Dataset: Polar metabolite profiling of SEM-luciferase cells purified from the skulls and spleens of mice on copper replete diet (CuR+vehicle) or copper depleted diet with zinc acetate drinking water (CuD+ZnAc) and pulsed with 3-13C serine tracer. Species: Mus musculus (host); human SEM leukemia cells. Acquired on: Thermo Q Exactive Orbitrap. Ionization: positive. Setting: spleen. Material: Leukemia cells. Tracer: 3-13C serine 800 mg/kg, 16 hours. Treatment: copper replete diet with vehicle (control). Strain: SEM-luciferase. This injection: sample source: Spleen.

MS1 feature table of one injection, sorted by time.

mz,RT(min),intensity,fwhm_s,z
303.064,4.62,2.9e5,24,-
187.180,4.62,2.2e5,21,-
702.505,4.62,1.8e5,10,-
419.091,4.62,1.6e5,28,-
180.101,4.62,1.2e5,9,-
285.048,4.64,1.7e5,24,-
794.517,4.64,1.6e5,13,-
118.120,4.65,9.9e5,10,-
269.080,4.65,4.1e5,17,-
254.102,4.65,2.4e5,149,-
567.029,4.65,2.0e5,16,-
370.313,4.65,1.8e5,17,-
118.093,4.67,9.0e5,15,-
264.072,4.67,3.2e5,31,-
256.169,4.67,2.1e5,47,-
72.081,4.67,1.6e5,8,-
118.051,4.69,1.1e6,11,-
101.071,4.69,1.1e6,6,-
97.076,4.69,1.1e6,7,-
112.086,4.69,9.6e5,7,-
73.076,4.69,7.6e5,7,-
231.093,4.69,3.8e5,36,-
113.071,4.69,3.8e5,33,-
577.380,4.69,3.1e5,74,-
658.476,4.69,2.4e5,33,-
95.060,4.69,2.4e5,10,-
368.297,4.69,2.2e5,32,-
421.313,4.69,1.9e5,21,-
250.086,4.69,1.5e5,13,-
117.102,4.69,1.4e5,14,-
751.379,4.69,1.1e5,5,-
844.407,4.71,6.7e5,98,1
332.317,4.71,1.4e5,14,-
336.297,4.71,1.2e5,19,-
337.315,4.73,1.8e5,41,-
227.099,4.73,1.6e5,15,-
90.659,4.73,1.3e5,22,-
452.903,4.75,2.1e5,53,-
123.091,4.75,1.9e5,16,-
91.713,4.75,1.4e5,8,-
